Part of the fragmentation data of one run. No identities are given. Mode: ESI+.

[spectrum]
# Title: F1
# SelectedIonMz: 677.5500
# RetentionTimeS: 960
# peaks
184.0731|100
185.0768|30
186.0775|13

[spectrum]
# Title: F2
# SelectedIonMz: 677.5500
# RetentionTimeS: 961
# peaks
184.0518|100
185.0439|29
659.5981|12
186.0560|12
677.5405|6
658.6124|3

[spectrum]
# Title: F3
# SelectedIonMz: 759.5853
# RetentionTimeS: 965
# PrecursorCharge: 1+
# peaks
184.0731|100
185.0770|13
281.0498|11
149.0453|8
123.0414|8
640.4474|6
137.0574|6
299.0600|5
181.0840|5
355.0705|5
282.0503|5
195.0999|5
341.0146|4
640.1384|4
426.7501|4
148.0084|4
421.2777|4
699.4542|4
342.2156|4
456.0747|4
396.4729|3
683.7859|3

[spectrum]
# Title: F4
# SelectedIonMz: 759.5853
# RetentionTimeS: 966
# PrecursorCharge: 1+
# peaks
741.4625|100
699.3904|97
700.4921|80
742.4788|73
701.5389|55
504.1826|54
629.4761|53
281.0812|46
429.1215|41
184.0933|41
503.3159|36
724.5255|31
671.3578|30
730.2002|26
751.1536|26
430.1349|22
601.4194|22
513.2962|22
697.7076|21
283.0685|20
619.3228|20
635.5245|20

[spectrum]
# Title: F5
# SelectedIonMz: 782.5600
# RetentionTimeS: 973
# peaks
184.0409|100
184.9905|19
782.5494|6
186.0170|4

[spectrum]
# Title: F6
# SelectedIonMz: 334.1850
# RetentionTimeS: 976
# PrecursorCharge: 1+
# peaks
317.2392|100
316.2050|78
101.0536|39
169.0770|37
299.2290|30
171.1756|27
97.0990|26
113.1333|23
99.1125|23
115.1425|23
149.1222|21
157.1765|20
167.0996|18
215.1346|16
123.1022|15
109.0947|14
298.3066|13
257.1441|13
131.1113|13
274.2742|12
127.1585|11
220.1196|10

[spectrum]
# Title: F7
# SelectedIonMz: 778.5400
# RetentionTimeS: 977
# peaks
184.0747|100
718.5510|11
207.9104|9
760.7668|5
719.5858|5
691.5798|5
690.7167|4
761.6954|4
571.6847|4
720.5155|3
760.0942|3
570.6054|3
742.6543|2
717.6174|2
680.6671|2

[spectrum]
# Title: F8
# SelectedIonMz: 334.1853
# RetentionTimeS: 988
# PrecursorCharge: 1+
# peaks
317.1091|100
316.1884|99
157.0614|33
101.0547|30
149.0632|30
169.0889|28
97.1329|27
171.0778|27
99.0997|22
215.1866|21
299.0197|21
115.0573|21
113.0897|21
167.0789|16
203.2378|14
204.2250|13
123.1628|11
187.0352|10
289.3423|10
140.9920|8
247.1375|7
274.1851|7

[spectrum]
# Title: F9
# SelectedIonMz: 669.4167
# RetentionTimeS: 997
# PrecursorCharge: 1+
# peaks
611.3951|100
539.3258|47
651.5070|38
311.3608|33
609.4617|28
283.2640|27
425.2023|19
581.3055|18
409.2893|16
652.5638|16
537.3559|15
351.1715|14
595.4570|13
423.1537|12
481.3298|12
593.4052|12
421.4875|12
312.3663|12
284.2311|11
650.9029|11
553.3323|11
660.5475|11

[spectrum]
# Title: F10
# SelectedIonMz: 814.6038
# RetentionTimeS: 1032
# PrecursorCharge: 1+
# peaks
631.4677|100
146.9815|34
609.4860|18
184.0729|16
755.4606|13
629.5425|5
513.2360|4
342.3070|3
341.3048|3
427.2188|2

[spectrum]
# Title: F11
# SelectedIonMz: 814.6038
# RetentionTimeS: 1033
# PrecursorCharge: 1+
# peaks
755.5907|100
629.6674|37
756.6887|17
631.6066|10
628.6683|7
627.6404|4

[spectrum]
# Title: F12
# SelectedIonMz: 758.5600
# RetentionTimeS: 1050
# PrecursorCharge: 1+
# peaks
184.0017|100
185.0388|22
186.0437|6
699.5376|2

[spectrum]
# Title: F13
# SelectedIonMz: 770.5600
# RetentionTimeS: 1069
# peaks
184.0575|100
185.0127|21
646.5656|8
186.0328|6
645.5718|3

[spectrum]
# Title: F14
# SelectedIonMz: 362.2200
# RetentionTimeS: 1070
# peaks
345.1954|100
344.3740|39
99.1256|17
113.1079|13
156.9928|12
327.1914|10
115.1544|10
302.3785|9
305.2307|6
243.2948|6
232.2429|6
123.1388|5
303.3236|5
320.1977|5
137.1085|5
343.2795|5
141.1511|4
93.0250|4
215.1147|4
191.1810|4
171.1527|4
95.1264|3

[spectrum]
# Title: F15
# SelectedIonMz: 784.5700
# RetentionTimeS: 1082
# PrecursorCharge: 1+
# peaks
183.9824|100
185.0086|16
724.4784|12
725.4536|10
186.0413|3

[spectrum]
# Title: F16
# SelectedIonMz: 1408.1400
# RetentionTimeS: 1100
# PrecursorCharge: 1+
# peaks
704.6919|100
703.7917|90
887.7889|81
886.8457|58
705.6326|20
888.7469|19
718.7092|4
717.6912|4
686.6932|3
685.6764|2

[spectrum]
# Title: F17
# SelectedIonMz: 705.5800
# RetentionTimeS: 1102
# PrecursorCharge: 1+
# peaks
184.0728|100
185.0764|25
186.0771|10
124.9994|4

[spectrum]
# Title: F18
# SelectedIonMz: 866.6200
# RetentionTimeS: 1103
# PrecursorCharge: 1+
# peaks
808.6354|100
828.6520|23
807.6761|18
848.6266|12
829.6443|6
849.5321|6
806.8694|5
704.6542|2

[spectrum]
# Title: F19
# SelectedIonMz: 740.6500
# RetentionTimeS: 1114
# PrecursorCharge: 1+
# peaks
184.0695|100
185.0706|25
710.9000|15
722.7992|14
186.0605|8
599.5748|5
721.8942|4

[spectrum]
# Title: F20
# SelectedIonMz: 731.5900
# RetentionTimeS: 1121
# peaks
184.0729|100
185.0765|27
186.0773|11
124.9995|3

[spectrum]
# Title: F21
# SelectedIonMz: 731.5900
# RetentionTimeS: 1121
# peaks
184.0765|100
185.0293|28
713.6412|19
186.1292|11
682.1458|8

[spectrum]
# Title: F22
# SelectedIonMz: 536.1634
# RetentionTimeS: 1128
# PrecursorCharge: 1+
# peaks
281.0505|100
299.0612|77
415.0359|51
149.0446|49
344.9758|18
341.0172|15
221.0840|14
147.0654|13
326.9652|12
359.0278|12
223.0632|11
167.0551|7
239.0946|5
225.0424|4
355.0685|3
503.1050|2

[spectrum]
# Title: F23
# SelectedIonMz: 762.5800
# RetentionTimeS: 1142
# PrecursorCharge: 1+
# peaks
184.0729|100
186.0772|43
185.0764|42
187.0807|8
124.9995|5

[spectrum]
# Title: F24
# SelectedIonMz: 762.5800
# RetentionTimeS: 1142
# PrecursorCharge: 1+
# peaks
184.0495|100
186.0554|47
185.0603|46
187.0590|9

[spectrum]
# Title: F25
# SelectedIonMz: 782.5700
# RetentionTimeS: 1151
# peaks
722.5728|100
723.5528|37
184.0502|13
598.5632|13
721.5728|9
599.5350|4
597.5574|3

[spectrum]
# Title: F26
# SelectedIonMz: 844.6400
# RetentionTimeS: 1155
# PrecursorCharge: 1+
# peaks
184.0728|100
146.9815|15
623.5011|12
601.5148|12
822.5262|9
661.4958|5
504.3413|5
502.3268|5
655.6355|4
186.0773|4
779.5897|4
114.0845|4
205.0610|4
156.9494|3
603.7025|3
177.0502|3
769.6465|3
121.1160|3
98.0469|3

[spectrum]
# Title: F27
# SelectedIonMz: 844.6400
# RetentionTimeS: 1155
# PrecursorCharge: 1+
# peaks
806.6086|100
786.7102|83
785.6058|33
807.6558|25
184.1571|10
827.0547|6
781.6819|4
808.8555|3
661.5174|3
780.6967|2
784.5419|2

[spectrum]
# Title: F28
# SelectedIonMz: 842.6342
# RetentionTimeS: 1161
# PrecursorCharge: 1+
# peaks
659.4996|100
146.9815|43
184.0731|33
637.5186|20
783.4903|12
513.2338|4
393.8892|3
597.4454|3
672.2722|3
229.7416|3
355.3854|3
396.7033|3
737.9924|3
272.8311|2
765.8224|2
115.1154|2
117.0303|2
126.9900|2

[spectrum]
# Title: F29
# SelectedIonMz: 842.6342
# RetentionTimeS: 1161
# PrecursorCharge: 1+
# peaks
783.5589|100
784.6626|24
659.6137|11

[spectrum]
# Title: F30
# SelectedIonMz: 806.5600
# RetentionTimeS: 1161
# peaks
623.4999|100
747.4917|56
146.9816|51
806.5657|32
601.5178|27
184.0730|12
465.2367|4

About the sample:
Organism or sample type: Homo sapiens
Instrument: LTQ Velos ETD
Method: LC-MS/MS lipidomics positive mode
Clinical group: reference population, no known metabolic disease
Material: blood plasma
Project: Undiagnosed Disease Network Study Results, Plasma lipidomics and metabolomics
